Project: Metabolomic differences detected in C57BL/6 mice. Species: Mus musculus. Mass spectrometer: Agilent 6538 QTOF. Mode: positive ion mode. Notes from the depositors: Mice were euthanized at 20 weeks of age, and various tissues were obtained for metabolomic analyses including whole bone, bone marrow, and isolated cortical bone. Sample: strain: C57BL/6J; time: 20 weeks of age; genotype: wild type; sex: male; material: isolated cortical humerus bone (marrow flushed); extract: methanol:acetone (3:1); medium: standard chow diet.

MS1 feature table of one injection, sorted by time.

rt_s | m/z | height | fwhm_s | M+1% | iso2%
63 | 137.110 | 6.5e3 | 14 | - | -
63 | 301.122 | 6.0e3 | 5 | - | -
63 | 705.499 | 5.2e3 | 7 | - | -
63 | 602.456 | 4.8e3 | 18 | - | -
63 | 701.403 | 4.4e3 | 29 | - | -
64 | 616.459 | 8.8e3 | 11 | - | -
64 | 688.385 | 7.0e3 | 7 | - | -
64 | 590.226 | 5.6e3 | 14 | - | -
64 | 873.369 | 4.2e3 | 5 | - | -
66 | 305.130 | 7.3e3 | 8 | - | -
67 | 778.556 | 9.2e3 | 10 | - | -
67 | 573.157 | 5.5e3 | 12 | - | -
68 | 849.407 | 5.3e3 | 8 | - | -
68 | 691.454 | 5.3e3 | 5 | - | -
70 | 340.227 | 7.2e3 | 7 | - | -
70 | 744.573 | 5.8e3 | 35 | 56 | -
70 | 555.306 | 3.8e3 | 15 | - | -
70 | 412.251 | 2.8e3 | 5 | - | -
71 | 859.492 | 6.0e3 | 15 | 66 | -
71 | 354.244 | 4.7e3 | 7 | - | -
71 | 569.475 | 4.3e3 | 10 | - | -
71 | 703.237 | 4.1e3 | 27 | - | -
71 | 463.274 | 3.1e3 | 10 | - | -
72 | 588.208 | 8.0e3 | 14 | 46 | -
72 | 582.478 | 5.4e3 | 14 | - | -
72 | 555.461 | 5.3e3 | 14 | - | -
72 | 785.490 | 5.2e3 | 10 | - | -
72 | 592.425 | 2.7e3 | 10 | - | -
74 | 611.349 | 5.8e3 | 10 | - | -
74 | 606.217 | 5.4e3 | 15 | - | -
74 | 176.025 | 3.8e3 | 11 | - | -
74 | 822.586 | 3.1e3 | 12 | - | -
75 | 809.571 | 8.3e3 | 22 | - | -
75 | 563.176 | 5.8e3 | 7 | - | -
75 | 263.200 | 3.0e3 | 18 | - | -
76 | 137.106 | 5.4e3 | 25 | - | -
76 | 784.554 | 4.3e3 | 8 | - | -
76 | 703.532 | 3.9e3 | 31 | - | -
76 | 735.481 | 2.9e3 | 8 | - | -
76 | 498.394 | 2.9e3 | 11 | - | -
78 | 760.572 | 8.5e3 | 33 | 59 | -
78 | 599.480 | 7.5e3 | 12 | - | -
78 | 788.602 | 6.0e3 | 12 | - | -
78 | 528.406 | 5.2e3 | 19 | - | -
78 | 804.592 | 4.2e3 | 8 | - | -
78 | 674.495 | 3.5e3 | 14 | - | -
78 | 776.441 | 3.2e3 | 16 | - | -
79 | 474.252 | 8.8e3 | 18 | - | -
79 | 774.582 | 8.1e3 | 20 | 52 | -
79 | 636.453 | 6.8e3 | 10 | - | -
79 | 313.239 | 6.0e3 | 8 | - | -
79 | 615.483 | 4.9e3 | 14 | - | -
79 | 242.136 | 4.4e3 | 22 | - | -
79 | 656.373 | 4.0e3 | 10 | - | -
79 | 926.596 | 2.4e3 | 5 | - | -
81 | 267.050 | 8.2e3 | 12 | - | -
81 | 121.037 | 6.7e3 | 22 | - | -
81 | 852.591 | 6.5e3 | 19 | 66 | -
81 | 157.136 | 6.1e3 | 15 | - | -
81 | 310.218 | 6.0e3 | 8 | - | -
81 | 572.425 | 5.8e3 | 7 | - | -
81 | 818.611 | 4.3e3 | 22 | 44 | -
81 | 734.538 | 4.2e3 | 18 | - | -
81 | 117.109 | 3.9e3 | 10 | - | -
81 | 548.313 | 3.7e3 | 5 | - | -
81 | 684.549 | 3.2e3 | 7 | - | -
81 | 621.260 | 3.0e3 | 15 | - | -
81 | 139.104 | 2.8e3 | 8 | - | -
81 | 619.260 | 2.4e3 | 11 | - | -
81 | 536.334 | 1.9e3 | 10 | - | -
82 | 831.477 | 9.5e3 | 38 | 54 | -
82 | 267.056 | 9.0e3 | 18 | - | -
82 | 746.548 | 6.3e3 | 30 | 49 | -
82 | 297.086 | 4.5e3 | 14 | - | -
82 | 259.108 | 4.2e3 | 20 | - | -
82 | 701.551 | 4.1e3 | 15 | - | -
82 | 253.158 | 4.0e3 | 16 | - | -
82 | 472.149 | 3.3e3 | 16 | - | -
82 | 168.097 | 2.9e3 | 30 | - | -
82 | 832.631 | 2.3e3 | 8 | - | -
82 | 440.191 | 2.3e3 | 8 | - | -
83 | 326.210 | 9.3e3 | 14 | - | -
83 | 265.076 | 5.9e3 | 18 | - | -
83 | 591.401 | 4.1e3 | 10 | - | -
83 | 341.113 | 3.8e3 | 29 | - | -
83 | 238.138 | 3.3e3 | 12 | - | -
83 | 698.450 | 2.5e3 | 5 | - | -
83 | 418.076 | 2.0e3 | 14 | - | -
85 | 647.432 | 7.7e3 | 8 | - | -
85 | 328.230 | 6.3e3 | 16 | - | -
85 | 728.575 | 3.2e3 | 11 | - | -
85 | 297.188 | 2.9e3 | 11 | - | -
85 | 162.123 | 2.4e3 | 22 | - | -
86 | 311.198 | 1.0e4 | 16 | - | -
86 | 114.088 | 9.9e3 | 53 | - | -
86 | 700.547 | 9.6e3 | 14 | - | -
86 | 688.385 | 6.7e3 | 8 | - | -
86 | 796.651 | 5.1e3 | 8 | - | -
86 | 192.020 | 4.3e3 | 29 | - | -
86 | 587.171 | 3.2e3 | 15 | - | -
86 | 705.508 | 3.2e3 | 18 | - | -
86 | 553.103 | 3.1e3 | 10 | - | -
86 | 718.546 | 2.9e3 | 23 | - | -
86 | 530.223 | 2.3e3 | 5 | - | -
87 | 776.568 | 7.0e3 | 30 | 64 | 52
87 | 184.094 | 6.3e3 | 16 | - | -
87 | 142.082 | 5.9e3 | 15 | - | -
87 | 689.517 | 5.5e3 | 18 | - | -
87 | 677.470 | 5.4e3 | 7 | - | -
87 | 117.105 | 4.1e3 | 42 | - | -
87 | 533.101 | 3.5e3 | 19 | - | -
87 | 790.576 | 3.4e3 | 41 | - | -
87 | 463.244 | 3.2e3 | 15 | - | -
89 | 347.164 | 9.1e3 | 20 | - | -
89 | 741.464 | 8.1e3 | 11 | 61 | -
89 | 370.241 | 7.2e3 | 8 | - | -
89 | 555.085 | 5.8e3 | 15 | - | -
89 | 691.454 | 4.6e3 | 16 | - | -
89 | 748.536 | 4.6e3 | 8 | - | -
89 | 401.051 | 2.7e3 | 18 | - | -
90 | 440.060 | 3.4e3 | 18 | - | -
90 | 304.141 | 2.0e3 | 12 | - | -
91 | 849.407 | 6.6e3 | 12 | 46 | -
91 | 110.093 | 6.1e3 | 35 | - | -
91 | 389.113 | 2.9e3 | 16 | - | -
91 | 469.056 | 2.4e3 | 11 | - | -
93 | 660.478 | 7.0e3 | 30 | - | -
93 | 749.525 | 3.5e3 | 8 | - | -
93 | 630.465 | 3.4e3 | 11 | - | -
93 | 772.599 | 2.6e3 | 18 | - | -
94 | 386.230 | 8.4e3 | 25 | 23 | -
94 | 216.140 | 6.3e3 | 57 | - | -
94 | 343.107 | 5.4e3 | 14 | - | -
94 | 411.093 | 3.6e3 | 15 | - | -
94 | 240.176 | 3.1e3 | 19 | - | -
94 | 674.495 | 2.6e3 | 15 | - | -
94 | 111.088 | 2.3e3 | 16 | - | -
94 | 864.494 | 1.7e3 | 15 | - | -
96 | 377.207 | 6.7e3 | 14 | - | -
96 | 532.323 | 6.3e3 | 20 | - | -
96 | 357.025 | 4.4e3 | 25 | - | -
96 | 479.081 | 2.0e3 | 5 | - | -
97 | 391.188 | 9.7e3 | 19 | 20 | -
97 | 808.572 | 6.8e3 | 23 | - | -
97 | 414.266 | 6.4e3 | 22 | - | -
97 | 117.109 | 3.8e3 | 19 | - | -
97 | 673.439 | 2.8e3 | 15 | - | -
97 | 749.535 | 1.8e3 | 19 | - | -
97 | 113.105 | 1.6e3 | 16 | - | -
98 | 785.490 | 7.5e3 | 10 | 51 | -
98 | 364.157 | 3.0e3 | 11 | - | -
98 | 220.090 | 1.9e3 | 10 | - | -
98 | 506.173 | 1.7e3 | 12 | - | -
100 | 913.501 | 4.6e3 | 14 | - | -
100 | 839.459 | 3.4e3 | 10 | - | -
100 | 981.487 | 3.3e3 | 33 | - | -
100 | 735.481 | 2.0e3 | 10 | - | -
100 | 907.449 | 1.7e3 | 5 | - | -
100 | 877.503 | 1.7e3 | 12 | - | -
100 | 272.178 | 1.4e3 | 14 | - | -
101 | 893.432 | 9.5e3 | 12 | 44 | -
101 | 961.420 | 3.6e3 | 14 | - | -
101 | 821.589 | 3.0e3 | 22 | 74 | -
101 | 784.545 | 2.7e3 | 16 | - | -
101 | 473.276 | 2.2e3 | 23 | - | -
101 | 309.985 | 2.0e3 | 12 | - | -
101 | 492.997 | 2.0e3 | 20 | - | -
101 | 246.136 | 1.8e3 | 30 | - | -
101 | 724.488 | 1.8e3 | 11 | - | -
102 | 112.072 | 1.0e4 | 38 | - | -
102 | 704.511 | 4.9e3 | 22 | - | -
102 | 793.552 | 2.9e3 | 16 | - | -
102 | 291.050 | 2.3e3 | 20 | - | -
102 | 834.603 | 2.0e3 | 16 | - | -
102 | 507.316 | 1.8e3 | 14 | - | -
104 | 270.969 | 6.2e3 | 11 | - | -
104 | 704.501 | 4.9e3 | 34 | - | -
104 | 746.548 | 4.6e3 | 16 | - | -
104 | 792.553 | 2.5e3 | 33 | - | -
104 | 541.259 | 2.4e3 | 26 | - | -
105 | 257.097 | 5.2e3 | 30 | - | -
105 | 425.009 | 5.1e3 | 41 | - | -
105 | 710.468 | 4.9e3 | 7 | - | -
106 | 295.087 | 2.7e3 | 25 | - | -
106 | 641.146 | 2.0e3 | 14 | - | -
108 | 435.215 | 9.4e3 | 15 | - | -
108 | 509.252 | 9.2e3 | 22 | - | -
108 | 898.597 | 8.6e3 | 38 | 46 | 22
108 | 550.620 | 7.5e3 | 31 | 52 | -
108 | 829.513 | 6.8e3 | 15 | 45 | -
108 | 430.259 | 6.0e3 | 27 | - | -
108 | 510.250 | 2.6e3 | 18 | - | -
108 | 573.157 | 1.7e3 | 5 | - | -
109 | 458.287 | 4.3e3 | 23 | - | -
109 | 820.463 | 2.9e3 | 18 | - | -
109 | 422.317 | 2.3e3 | 25 | - | -
109 | 161.013 | 1.9e3 | 7 | - | -
109 | 317.153 | 1.8e3 | 11 | - | -
111 | 937.458 | 7.2e3 | 18 | 60 | -
111 | 548.321 | 2.8e3 | 16 | - | -
111 | 865.612 | 2.4e3 | 15 | - | -
111 | 402.264 | 2.0e3 | 12 | - | -
111 | 951.478 | 1.8e3 | 8 | - | -
111 | 406.972 | 1.6e3 | 10 | - | -
112 | 870.474 | 7.1e3 | 10 | - | -
112 | 364.164 | 3.3e3 | 19 | - | -
112 | 1005.447 | 2.9e3 | 12 | - | -
112 | 162.992 | 2.6e3 | 41 | - | -
112 | 684.321 | 1.9e3 | 22 | - | -
112 | 823.564 | 1.6e3 | 11 | - | -
112 | 787.470 | 1.4e3 | 8 | - | -
113 | 226.100 | 7.8e3 | 31 | - | -
113 | 412.237 | 5.8e3 | 12 | - | -
113 | 723.477 | 3.3e3 | 12 | 58 | -
113 | 198.121 | 2.2e3 | 11 | - | -
113 | 167.026 | 2.1e3 | 20 | - | -
113 | 436.216 | 2.1e3 | 19 | - | -
113 | 388.153 | 1.9e3 | 7 | - | -
113 | 401.336 | 1.7e3 | 10 | - | -
115 | 275.141 | 5.0e3 | 27 | - | -
115 | 305.148 | 4.3e3 | 34 | - | -
115 | 837.576 | 3.2e3 | 15 | - | -
115 | 177.107 | 3.2e3 | 19 | - | -
115 | 748.536 | 3.1e3 | 19 | - | -
115 | 184.977 | 2.9e3 | 37 | - | -
115 | 522.586 | 2.3e3 | 15 | - | -
115 | 551.346 | 2.2e3 | 26 | - | -
115 | 233.093 | 1.8e3 | 12 | - | -
115 | 611.203 | 1.6e3 | 8 | - | -
115 | 717.465 | 1.5e3 | 18 | - | -
116 | 133.084 | 8.0e3 | 19 | - | -
116 | 776.558 | 6.1e3 | 16 | - | -
116 | 385.137 | 4.6e3 | 40 | - | -
116 | 399.006 | 3.8e3 | 12 | - | -
116 | 191.024 | 3.1e3 | 46 | - | -
116 | 391.222 | 2.9e3 | 10 | - | -
116 | 330.995 | 2.7e3 | 7 | - | -
116 | 252.224 | 2.0e3 | 18 | - | -
117 | 240.149 | 8.3e3 | 15 | - | -
117 | 530.223 | 7.9e3 | 41 | 47 | -
117 | 414.981 | 6.6e3 | 18 | - | -
117 | 429.163 | 5.9e3 | 23 | - | -
117 | 338.983 | 4.8e3 | 25 | - | -
117 | 576.351 | 4.6e3 | 14 | - | -
117 | 131.157 | 4.1e3 | 23 | - | -
117 | 450.282 | 3.5e3 | 54 | - | -
117 | 782.529 | 3.5e3 | 7 | - | -
117 | 329.043 | 3.4e3 | 44 | - | -
117 | 864.615 | 3.1e3 | 19 | - | -
117 | 862.634 | 2.1e3 | 34 | - | -
117 | 645.336 | 1.7e3 | 15 | - | -
117 | 836.581 | 1.4e3 | 5 | - | -
119 | 326.373 | 7.1e3 | 44 | - | -
119 | 873.544 | 5.8e3 | 14 | 57 | -
119 | 621.269 | 4.8e3 | 31 | 51 | -
119 | 502.315 | 3.6e3 | 12 | - | -
119 | 528.966 | 3.1e3 | 12 | - | -
119 | 277.100 | 2.8e3 | 8 | - | -
119 | 303.135 | 2.7e3 | 31 | - | -
119 | 482.964 | 2.6e3 | 12 | - | -
119 | 287.142 | 2.4e3 | 23 | - | -
119 | 332.972 | 2.4e3 | 12 | - | -
119 | 646.264 | 2.3e3 | 27 | - | -
119 | 414.251 | 1.9e3 | 11 | - | -
119 | 405.108 | 1.7e3 | 19 | - | -
120 | 855.577 | 9.5e3 | 40 | 33 | -
120 | 472.429 | 7.9e3 | 33 | - | -
120 | 298.340 | 6.1e3 | 35 | - | -
120 | 875.502 | 5.3e3 | 20 | 50 | 32
120 | 820.592 | 4.0e3 | 29 | - | -
120 | 392.999 | 3.7e3 | 14 | - | -
120 | 909.638 | 3.3e3 | 10 | - | -
120 | 896.619 | 2.7e3 | 35 | - | -
120 | 848.624 | 2.5e3 | 12 | - | -
120 | 142.979 | 2.1e3 | 15 | - | -
120 | 904.682 | 2.0e3 | 15 | - | -
121 | 377.207 | 4.4e3 | 22 | - | -
121 | 474.283 | 4.2e3 | 12 | - | -
121 | 516.451 | 4.2e3 | 19 | 37 | -
121 | 495.077 | 2.5e3 | 25 | - | -
123 | 914.501 | 5.5e3 | 12 | - | -
123 | 446.283 | 4.1e3 | 14 | - | -
123 | 431.775 | 3.2e3 | 12 | - | -
123 | 642.274 | 3.1e3 | 38 | 53 | -
123 | 563.350 | 2.3e3 | 14 | - | -
123 | 563.061 | 1.8e3 | 5 | - | -
123 | 596.954 | 1.6e3 | 10 | - | -
124 | 970.656 | 7.6e3 | 15 | 45 | -
124 | 942.624 | 3.7e3 | 31 | 56 | -
124 | 338.126 | 3.5e3 | 20 | - | -
124 | 427.091 | 3.4e3 | 16 | - | -
124 | 264.132 | 3.2e3 | 15 | - | -
124 | 881.604 | 3.0e3 | 15 | - | -
124 | 473.435 | 2.8e3 | 25 | - | -
124 | 431.270 | 2.8e3 | 23 | - | -
124 | 767.503 | 2.7e3 | 12 | - | -
124 | 430.382 | 2.7e3 | 45 | - | -
124 | 686.926 | 2.6e3 | 11 | - | -
124 | 618.939 | 2.6e3 | 8 | - | -
124 | 327.379 | 2.4e3 | 11 | - | -
124 | 754.915 | 2.4e3 | 8 | - | -
124 | 335.159 | 2.3e3 | 10 | - | -
124 | 822.895 | 1.9e3 | 8 | - | -
124 | 542.943 | 1.8e3 | 15 | - | -
124 | 229.270 | 1.5e3 | 11 | - | -
125 | 566.880 | 8.2e3 | 16 | - | -
125 | 369.425 | 7.7e3 | 26 | - | -
125 | 558.918 | 7.5e3 | 16 | - | -
125 | 139.104 | 7.0e3 | 45 | - | -
125 | 432.267 | 6.2e3 | 16 | - | -
125 | 422.939 | 5.5e3 | 16 | - | -
125 | 626.899 | 4.9e3 | 18 | - | -
125 | 496.827 | 4.9e3 | 15 | - | -
125 | 198.125 | 3.3e3 | 16 | - | -
125 | 120.983 | 3.2e3 | 16 | - | -
125 | 311.119 | 3.2e3 | 15 | - | -
125 | 550.946 | 2.7e3 | 11 | - | -
125 | 633.254 | 1.8e3 | 8 | - | -
125 | 900.603 | 1.7e3 | 10 | - | -
127 | 301.122 | 9.9e3 | 22 | - | -
127 | 702.850 | 7.8e3 | 15 | - | -
127 | 110.031 | 7.2e3 | 22 | - | -
127 | 838.824 | 6.4e3 | 14 | - | -
127 | 490.930 | 5.7e3 | 15 | - | -
127 | 694.888 | 4.1e3 | 12 | - | -
127 | 762.876 | 3.2e3 | 12 | - | -
127 | 344.926 | 3.1e3 | 19 | - | -
127 | 474.934 | 2.9e3 | 12 | - | -
127 | 853.575 | 2.8e3 | 15 | - | -
127 | 830.866 | 2.7e3 | 10 | - | -
127 | 445.270 | 2.5e3 | 14 | - | -
127 | 308.951 | 2.1e3 | 12 | - | -
127 | 744.839 | 2.1e3 | 7 | - | -
128 | 634.865 | 7.4e3 | 15 | - | -
128 | 770.841 | 6.8e3 | 12 | - | -
128 | 285.294 | 6.5e3 | 25 | - | -
128 | 444.397 | 4.9e3 | 41 | - | -
128 | 608.866 | 4.8e3 | 15 | - | -
128 | 336.918 | 3.6e3 | 25 | - | -
128 | 472.898 | 3.1e3 | 18 | - | -
128 | 488.867 | 3.0e3 | 8 | - | -
128 | 420.875 | 2.7e3 | 11 | - | -
128 | 335.165 | 2.6e3 | 10 | - | -
128 | 624.837 | 2.4e3 | 12 | - | -
128 | 486.785 | 2.3e3 | 14 | - | -
128 | 1042.786 | 2.1e3 | 11 | - | -
128 | 375.244 | 2.1e3 | 34 | - | -
128 | 930.613 | 2.0e3 | 8 | - | -
128 | 882.856 | 1.9e3 | 7 | - | -
130 | 498.891 | 9.3e3 | 16 | - | -
130 | 242.277 | 8.9e3 | 42 | - | -
130 | 825.541 | 6.7e3 | 10 | - | -
130 | 294.932 | 5.9e3 | 20 | - | -
130 | 523.262 | 5.8e3 | 15 | - | -
130 | 957.527 | 5.3e3 | 19 | 60 | -
130 | 540.878 | 3.9e3 | 19 | - | -
130 | 516.459 | 3.8e3 | 16 | - | -
130 | 906.811 | 3.7e3 | 15 | - | -
130 | 974.800 | 3.0e3 | 11 | - | -
130 | 470.277 | 2.8e3 | 15 | - | -
130 | 556.856 | 2.7e3 | 10 | - | -
130 | 414.244 | 2.6e3 | 18 | - | -
130 | 692.827 | 2.5e3 | 14 | - | -
130 | 676.854 | 2.4e3 | 11 | - | -
130 | 185.958 | 2.3e3 | 22 | - | -
130 | 460.292 | 2.3e3 | 18 | - | -
130 | 210.144 | 2.2e3 | 59 | - | -
130 | 966.835 | 2.1e3 | 5 | - | -
130 | 352.890 | 2.0e3 | 8 | - | -
131 | 228.265 | 9.1e3 | 38 | - | -
131 | 488.321 | 5.6e3 | 12 | - | -
131 | 286.305 | 5.0e3 | 23 | - | -
131 | 270.311 | 4.4e3 | 38 | - | -
131 | 917.569 | 4.2e3 | 14 | - | -
131 | 474.305 | 3.9e3 | 14 | - | -
131 | 460.792 | 3.4e3 | 22 | 68 | -
131 | 421.232 | 3.3e3 | 18 | - | -
131 | 256.957 | 3.0e3 | 34 | - | -
131 | 342.360 | 2.6e3 | 35 | - | -
131 | 113.105 | 2.0e3 | 34 | - | -
131 | 225.029 | 2.0e3 | 12 | - | -
131 | 614.388 | 1.9e3 | 14 | - | -
131 | 444.925 | 1.6e3 | 8 | - | -
131 | 552.237 | 1.6e3 | 23 | - | -
132 | 597.302 | 7.3e3 | 16 | - | -
132 | 452.210 | 5.0e3 | 19 | - | -
132 | 953.663 | 4.5e3 | 11 | 46 | -
132 | 316.163 | 2.9e3 | 10 | - | -
132 | 474.813 | 2.8e3 | 11 | - | -
132 | 643.897 | 2.6e3 | 10 | - | -
132 | 422.317 | 2.5e3 | 14 | - | -
132 | 464.772 | 2.4e3 | 7 | - | -
132 | 252.224 | 2.4e3 | 11 | - | -
132 | 991.793 | 1.9e3 | 7 | - | -
132 | 161.132 | 1.9e3 | 34 | - | -
132 | 376.937 | 1.8e3 | 11 | - | -
132 | 845.793 | 1.6e3 | 16 | - | -
134 | 216.918 | 7.8e3 | 31 | - | -
134 | 473.193 | 6.3e3 | 19 | - | -
134 | 200.945 | 6.1e3 | 16 | - | -
